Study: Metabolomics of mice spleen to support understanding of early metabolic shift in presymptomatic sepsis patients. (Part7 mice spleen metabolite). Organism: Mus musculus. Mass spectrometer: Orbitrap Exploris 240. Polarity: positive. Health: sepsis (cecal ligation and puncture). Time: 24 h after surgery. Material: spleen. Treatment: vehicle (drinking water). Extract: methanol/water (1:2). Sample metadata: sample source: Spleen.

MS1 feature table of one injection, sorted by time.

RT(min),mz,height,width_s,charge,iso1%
5.93,794.650,2.1e5,2,1,45
5.93,258.170,2.0e5,3,-,-
5.93,330.179,1.9e5,3,-,-
5.93,527.780,1.7e5,3,-,-
5.93,326.169,1.7e5,4,-,-
5.93,663.046,1.6e5,5,-,-
5.93,795.453,1.6e5,3,-,-
5.93,474.267,1.3e5,3,2,48
5.93,803.032,1.3e5,3,-,-
5.94,439.224,6.9e5,3,2,47
5.94,304.150,4.3e5,3,-,-
5.94,795.052,4.2e5,3,-,-
5.94,345.145,3.6e5,3,-,-
5.94,159.102,3.2e5,3,-,-
5.94,85.065,3.0e5,3,-,-
5.94,466.273,2.7e5,3,2,51
5.94,662.377,1.4e5,4,-,-
5.95,261.090,4.7e5,3,-,-
5.95,313.122,4.4e5,4,1,19
5.95,253.152,3.4e5,3,-,-
5.95,476.248,2.5e5,3,-,-
5.95,316.073,1.8e5,3,-,-
5.97,310.174,7.5e5,3,-,-
5.97,199.144,6.3e5,3,-,-
5.97,442.748,6.2e5,3,2,46
5.97,344.228,3.1e5,3,-,-
5.97,365.182,3.0e5,4,2,36
5.97,250.094,2.2e5,3,-,-
5.97,351.243,1.3e5,7,3,74
5.98,361.198,6.6e5,3,-,-
5.98,463.781,5.0e5,3,2,28
5.98,462.288,4.2e5,3,2,62
5.98,556.309,3.2e5,3,3,86
5.98,325.139,2.8e5,3,-,-
5.98,334.161,2.4e5,3,-,-
5.98,369.213,2.3e5,3,-,-
5.98,580.692,1.6e5,3,-,-
5.98,526.361,1.5e5,3,2,71
5.98,692.707,1.4e5,4,-,-
5.99,617.705,1.3e6,3,3,133
5.99,503.543,1.1e6,3,2,80
5.99,401.287,1.0e6,3,-,-
5.99,689.027,6.2e5,3,3,90
5.99,283.126,4.6e5,3,-,-
5.99,463.531,4.5e5,3,2,65
5.99,355.905,3.8e5,3,3,69
5.99,688.693,2.4e5,2,-,-
5.99,483.256,2.3e5,3,-,-
5.99,696.353,2.1e5,2,-,-
5.99,165.112,2.0e5,3,-,-
5.99,197.128,1.9e5,3,-,-
5.99,183.149,1.7e5,3,-,-
5.99,482.783,1.5e5,3,-,-
6.00,429.242,1.4e6,3,3,71
6.00,503.793,1.2e6,3,2,30
6.00,255.132,6.1e5,3,-,-
6.00,678.382,3.7e5,3,3,122
6.00,332.218,2.9e5,3,-,-
6.00,215.139,2.7e5,3,-,-
6.00,120.065,2.2e5,3,-,-
6.00,415.219,1.7e5,3,-,-
6.00,405.680,1.5e5,3,-,-
6.00,782.930,1.5e5,3,-,-
6.00,670.320,1.4e5,3,-,-
6.01,362.164,6.9e5,3,2,45
6.01,507.269,6.6e5,3,2,50
6.01,256.175,5.7e5,3,-,-
6.01,133.086,3.8e5,3,-,-
6.01,645.393,2.4e5,3,-,-
6.01,269.096,1.7e5,3,-,-
6.01,458.745,1.6e5,3,-,-
6.01,613.702,1.5e5,3,-,-
6.01,359.229,1.3e5,3,-,-
6.01,177.112,1.3e5,4,-,-
6.02,219.134,1.1e6,3,-,-
6.02,229.118,4.9e5,3,-,-
6.02,269.111,4.3e5,3,-,-
6.02,371.265,3.9e5,3,-,-
6.02,646.716,3.9e5,3,3,91
6.02,274.212,3.6e5,3,-,-
6.02,201.123,3.4e5,3,-,-
6.02,595.016,3.3e5,3,3,96
6.02,289.116,3.2e5,3,-,-
6.02,708.404,3.0e5,3,-,-
6.02,304.187,1.9e5,3,-,-
6.02,282.142,1.9e5,3,-,-
6.02,485.539,1.7e5,3,-,-
6.03,439.224,1.2e6,3,2,45
6.03,694.733,8.7e5,3,3,108
6.03,576.009,4.5e5,3,3,102
6.03,302.207,4.2e5,3,-,-
6.03,334.140,3.4e5,3,-,-
6.03,345.213,2.1e5,5,-,-
6.03,521.553,2.0e5,3,-,-
6.04,744.087,3.2e5,3,3,139
6.04,221.096,2.5e5,3,-,-
6.04,452.285,2.5e5,3,-,-
6.04,293.117,1.9e5,3,-,-
6.04,368.229,1.3e5,5,-,-
6.04,581.869,1.3e5,3,-,-
6.06,433.914,9.2e5,3,3,87
6.06,292.133,9.1e5,3,-,-
6.06,650.368,8.4e5,3,2,74
6.06,257.093,7.9e5,3,-,-
6.06,296.158,5.9e5,3,-,-
6.06,104.053,4.4e5,3,-,-
6.06,218.085,3.2e5,3,-,-
6.06,310.140,2.5e5,3,-,-
6.06,654.357,2.0e5,3,-,-
6.06,189.106,1.6e5,3,-,-
6.06,488.319,1.5e5,3,-,-
6.07,295.165,1.5e6,3,1,16
6.07,341.206,1.1e6,3,2,34
6.07,275.100,6.7e5,3,-,-
6.07,260.160,4.3e5,3,-,-
6.07,350.171,4.0e5,5,1,14
6.07,596.775,3.0e5,3,-,-
6.07,410.227,2.8e5,3,-,-
6.07,652.700,2.5e5,3,-,-
6.07,456.767,2.2e5,3,-,-
6.07,282.120,1.9e5,3,-,-
6.07,377.714,1.5e5,3,-,-
6.07,347.145,1.4e5,3,-,-
6.07,330.213,1.3e5,5,-,-
6.08,516.777,7.2e5,3,2,64
6.08,633.360,5.3e5,3,3,93
6.08,292.171,3.4e5,3,-,-
6.08,135.102,2.9e5,7,-,-
6.08,435.271,2.3e5,3,-,-
6.08,407.265,2.2e5,3,-,-
6.08,657.373,1.9e5,2,-,-
6.08,817.948,1.8e5,3,2,86
6.08,402.235,1.7e5,3,-,-
6.08,490.744,1.4e5,3,-,-
6.09,302.219,8.0e5,3,-,-
6.09,543.387,7.2e5,3,-,-
6.09,700.069,6.4e5,5,3,108
6.09,302.111,5.6e5,3,-,-
6.09,263.103,3.2e5,3,-,-
6.09,675.727,3.1e5,3,3,125
6.09,638.031,2.7e5,3,3,125
6.09,546.305,2.1e5,3,-,-
6.09,507.046,2.1e5,3,-,-
6.09,117.091,1.7e5,8,-,-
6.09,157.084,1.6e5,7,-,-
6.09,580.682,1.6e5,3,3,85
6.10,300.199,5.2e5,3,2,39
6.10,743.373,2.3e5,3,-,-
6.10,371.229,2.2e5,5,-,-
6.11,391.228,8.3e5,2,3,63
6.11,420.911,7.3e5,3,3,54
6.11,603.574,7.1e5,3,-,-
6.11,630.862,6.3e5,3,2,64
6.11,378.202,5.5e5,6,1,16
6.11,213.160,5.3e5,3,-,-
6.11,603.323,4.7e5,3,2,84
6.11,419.251,4.3e5,3,2,40
6.11,599.390,3.8e5,4,1,41
6.11,532.253,3.3e5,3,2,63
6.11,354.200,3.2e5,3,-,-
6.11,804.095,3.1e5,3,3,117
6.11,758.407,2.9e5,3,3,116
6.11,277.118,2.7e5,3,-,-
6.11,279.080,2.7e5,3,-,-
6.11,318.148,2.5e5,3,-,-
6.11,604.075,2.4e5,3,-,-
6.11,314.207,1.8e5,5,-,-
6.11,613.298,1.5e5,4,-,-
6.11,95.085,1.4e5,9,-,-
6.12,247.165,8.3e5,3,-,-
6.12,359.265,7.0e5,5,1,22
6.12,261.144,4.8e5,3,-,-
6.12,524.806,3.3e5,3,2,94
6.12,158.118,2.4e5,5,-,-
6.12,545.623,2.3e5,3,3,89
6.12,388.254,2.2e5,3,-,-
6.12,487.324,1.9e5,3,-,-
6.12,435.224,1.6e5,3,-,-
6.12,892.117,1.5e5,3,-,-
6.12,498.741,1.4e5,5,-,-
6.13,223.108,9.7e5,3,-,-
6.13,225.121,8.8e5,4,1,10
6.13,699.405,7.0e5,3,3,108
6.13,310.140,5.0e5,3,-,-
6.13,525.056,4.8e5,3,2,33
6.13,892.317,4.6e5,3,-,-
6.13,892.517,4.4e5,3,-,-
6.13,666.383,4.3e5,3,3,119
6.13,313.186,4.2e5,3,-,-
6.13,375.214,3.5e5,3,-,-
6.13,222.149,3.3e5,3,-,-
6.13,902.517,3.1e5,3,-,-
6.13,892.718,3.1e5,4,-,-
6.13,743.934,2.9e5,4,3,99
6.13,113.096,2.9e5,5,-,-
6.13,743.766,2.4e5,3,3,105
6.13,387.296,1.7e5,5,-,-
6.13,376.187,1.4e5,3,-,-
6.13,664.658,1.4e5,3,2,42
6.13,177.112,1.3e5,6,-,-
6.14,185.071,9.0e5,3,-,-
6.14,276.134,6.8e5,4,1,17
6.14,132.102,6.0e5,3,-,-
6.14,283.176,3.1e5,3,-,-
6.14,69.070,3.0e5,3,-,-
6.14,892.918,3.0e5,3,-,-
6.14,515.330,2.7e5,3,-,-
6.14,902.716,2.4e5,3,-,-
6.14,432.751,2.1e5,3,-,-
6.14,171.113,1.5e5,4,-,-
6.16,581.838,1.3e6,3,2,71
6.16,284.101,7.4e5,3,-,-
6.16,579.274,6.6e5,3,-,-
6.16,314.181,3.8e5,3,-,-
6.16,640.839,3.3e5,3,2,62
6.16,463.746,3.0e5,3,2,69
6.16,297.154,2.9e5,3,-,-
6.16,414.236,2.8e5,3,-,-
6.16,413.240,2.7e5,3,-,-
6.16,251.137,2.4e5,8,-,-
6.16,415.303,2.3e5,3,-,-
6.16,551.804,1.7e5,3,-,-
6.16,499.793,1.3e5,3,2,99
6.16,433.302,1.3e5,3,-,-
6.17,510.262,1.1e6,3,2,44
6.17,387.272,1.0e6,3,-,-
6.17,253.152,8.9e5,3,-,-
6.17,295.165,8.8e5,3,-,-
6.17,714.451,7.7e5,3,-,-
6.17,773.762,7.4e5,3,3,143
6.17,227.079,6.4e5,3,-,-
6.17,199.058,5.0e5,5,-,-
6.17,916.930,4.6e5,3,-,-
6.17,441.227,4.4e5,3,-,-
6.17,373.245,4.1e5,3,-,-
6.17,130.086,4.0e5,4,-,-
6.17,916.729,3.4e5,3,-,-
6.17,916.529,2.7e5,3,-,-
6.17,72.081,2.2e5,4,-,-
6.17,917.130,2.2e5,3,-,-
6.17,445.636,1.7e5,7,3,77
6.17,282.170,1.7e5,3,-,-
6.17,185.165,1.6e5,2,-,-
6.18,566.568,1.2e6,3,-,-
6.18,566.317,1.0e6,3,2,68
6.18,754.754,1.0e6,3,3,133
6.18,580.824,8.3e5,3,-,-
6.18,580.573,6.0e5,3,2,96
6.18,570.072,5.4e5,3,-,-
6.18,269.147,4.7e5,4,-,-
6.18,584.328,3.9e5,3,-,-
6.18,312.153,3.2e5,4,-,-
6.18,368.229,3.1e5,3,-,-
6.18,567.069,2.9e5,3,-,-
6.18,290.171,2.6e5,6,-,-
6.18,421.261,2.4e5,3,-,-
6.18,507.267,2.3e5,3,2,57
6.18,134.081,2.0e5,6,-,-
6.18,356.247,1.8e5,3,-,-
6.18,201.123,1.7e5,3,-,-
6.18,179.128,1.5e5,3,-,-
6.18,456.743,1.3e5,3,-,-
6.19,192.069,1.2e6,3,-,-
6.19,117.055,1.2e6,4,-,-
6.19,144.066,8.4e5,3,-,-
6.19,426.235,7.2e5,3,2,44
6.19,324.155,6.8e5,3,-,-
6.19,392.714,5.0e5,3,2,41
6.19,214.051,4.7e5,3,-,-
6.19,468.269,4.6e5,3,-,-
6.19,174.058,4.5e5,3,-,-
6.19,358.198,4.0e5,3,-,-
6.19,209.138,3.8e5,3,-,-
6.19,498.242,3.5e5,3,-,-
6.19,150.058,3.1e5,3,-,-
6.19,455.240,2.8e5,3,-,-
6.19,759.759,2.4e5,3,3,90
6.19,680.372,1.7e5,3,-,-
6.20,649.345,1.2e6,3,3,98
6.20,446.232,9.5e5,3,-,-
6.20,259.105,8.9e5,3,-,-
6.20,289.116,8.7e5,3,-,-
6.20,296.158,5.7e5,3,-,-
6.20,414.214,4.8e5,3,-,-
6.20,648.026,4.7e5,3,3,104
6.20,282.142,4.1e5,3,-,-
6.20,185.128,3.1e5,3,-,-
6.20,906.829,2.5e5,3,-,-
6.20,260.160,2.2e5,4,-,-
6.20,120.081,2.2e5,5,-,-
6.21,274.176,1.0e6,3,-,-
6.21,168.099,9.8e5,3,-,-
6.21,316.127,9.6e5,3,-,-
6.21,431.706,5.0e5,3,-,-
6.21,243.134,5.0e5,3,-,-
6.21,401.203,4.6e5,3,-,-
6.21,261.144,3.2e5,3,-,-
6.21,402.235,3.0e5,3,-,-
6.21,514.276,2.5e5,3,-,-
6.21,208.133,1.5e5,3,-,-
6.22,501.972,1.2e6,3,3,82
6.22,265.122,1.1e6,3,-,-
6.22,379.877,7.9e5,3,3,69
6.22,599.390,5.5e5,3,1,40
6.22,534.290,4.4e5,3,3,112
6.22,800.931,4.3e5,2,2,91
6.22,580.303,3.5e5,3,-,-
6.22,300.700,3.2e5,3,-,-
6.22,752.454,2.9e5,3,2,115
6.22,472.324,2.4e5,5,-,-
6.22,374.238,2.3e5,4,-,-
6.22,572.312,1.6e5,5,-,-
6.22,318.166,1.3e5,3,-,-
6.22,143.082,1.3e5,3,-,-
6.23,233.150,9.8e5,3,-,-
6.23,304.186,3.1e5,5,-,-
6.23,343.216,2.7e5,3,-,-
6.23,326.169,2.0e5,5,-,-
6.24,572.813,5.8e5,3,2,35
6.24,763.082,5.5e5,3,3,131
6.24,572.562,4.7e5,3,2,79
6.24,507.724,4.1e5,3,2,54
6.24,722.412,3.2e5,2,-,-
6.24,607.330,2.8e5,3,-,-
6.24,867.299,2.7e5,3,-,-
6.24,866.898,2.6e5,3,-,-
6.24,357.212,2.0e5,7,-,-
6.24,398.239,1.8e5,3,-,-
6.24,176.070,1.7e5,3,-,-
6.24,906.725,1.4e5,3,-,-
6.24,346.137,1.3e5,5,-,-
6.25,553.823,6.4e5,3,2,41
6.25,553.572,6.3e5,3,2,74
6.25,263.142,5.6e5,2,-,-
6.25,607.077,3.6e5,3,-,-
6.25,866.699,3.0e5,3,-,-
6.25,332.218,2.9e5,3,-,-
6.25,725.664,2.5e5,3,-,-
6.25,625.787,2.4e5,3,-,-
6.25,485.772,2.4e5,3,-,-
6.25,867.100,2.3e5,3,-,-
6.25,725.914,2.0e5,3,-,-
6.25,500.356,2.0e5,3,-,-
6.25,417.527,2.0e5,3,-,-
6.25,722.159,1.8e5,3,-,-
6.25,580.732,1.6e5,3,-,-
6.25,577.929,1.5e5,3,-,-
6.25,577.728,1.5e5,3,-,-
6.25,391.197,1.4e5,3,-,-
6.25,580.932,1.3e5,3,-,-
6.27,700.070,1.1e6,3,3,120
6.27,277.118,9.7e5,3,-,-
6.27,295.129,9.6e5,3,-,-
6.27,261.127,8.9e5,3,-,-
6.27,604.831,6.7e5,3,2,70
6.27,239.137,4.8e5,3,-,-
6.27,650.696,2.7e5,3,-,-
6.27,343.198,2.7e5,4,-,-
6.27,384.771,2.7e5,3,-,-
6.27,641.756,2.6e5,3,-,-
6.27,372.187,2.5e5,3,-,-
6.27,606.827,2.3e5,3,-,-
6.27,525.555,2.1e5,3,-,-
6.27,515.355,2.0e5,4,-,-
6.27,541.803,1.7e5,3,2,83
6.27,187.144,1.6e5,3,-,-
6.27,371.229,1.3e5,3,-,-
6.28,492.780,1.1e6,3,2,44
6.28,762.092,5.7e5,3,3,112
6.28,804.441,5.2e5,3,2,86
6.28,470.782,4.9e5,3,2,58
6.28,209.138,4.6e5,3,-,-
6.28,408.685,4.3e5,3,-,-
6.28,566.076,3.7e5,3,-,-
6.28,484.759,3.6e5,3,-,-
6.28,538.962,3.2e5,3,3,98
6.28,527.282,3.2e5,3,-,-
6.28,297.144,3.1e5,3,-,-
6.28,565.825,2.8e5,3,2,106
6.28,761.438,2.6e5,3,3,135
6.28,460.313,2.6e5,3,-,-
6.28,447.229,2.6e5,4,-,-
6.28,729.081,2.5e5,3,3,124
6.28,571.820,2.4e5,3,-,-
6.28,572.071,2.0e5,3,-,-
6.28,754.099,1.6e5,3,3,125
6.28,769.754,1.6e5,3,-,-
6.28,705.408,1.5e5,4,-,-
6.29,263.139,1.1e6,3,1,13
6.29,555.314,3.2e5,4,-,-
6.29,246.170,3.1e5,3,-,-
6.29,641.855,3.0e5,3,-,-
6.29,568.568,2.8e5,3,-,-
6.29,642.105,2.4e5,3,-,-
6.29,632.080,1.9e5,3,2,105
6.29,891.111,1.9e5,3,-,-
6.29,423.260,1.9e5,4,-,-
6.30,275.160,8.6e5,3,1,11
6.30,757.419,7.4e5,3,3,120
6.30,561.320,5.9e5,3,2,64
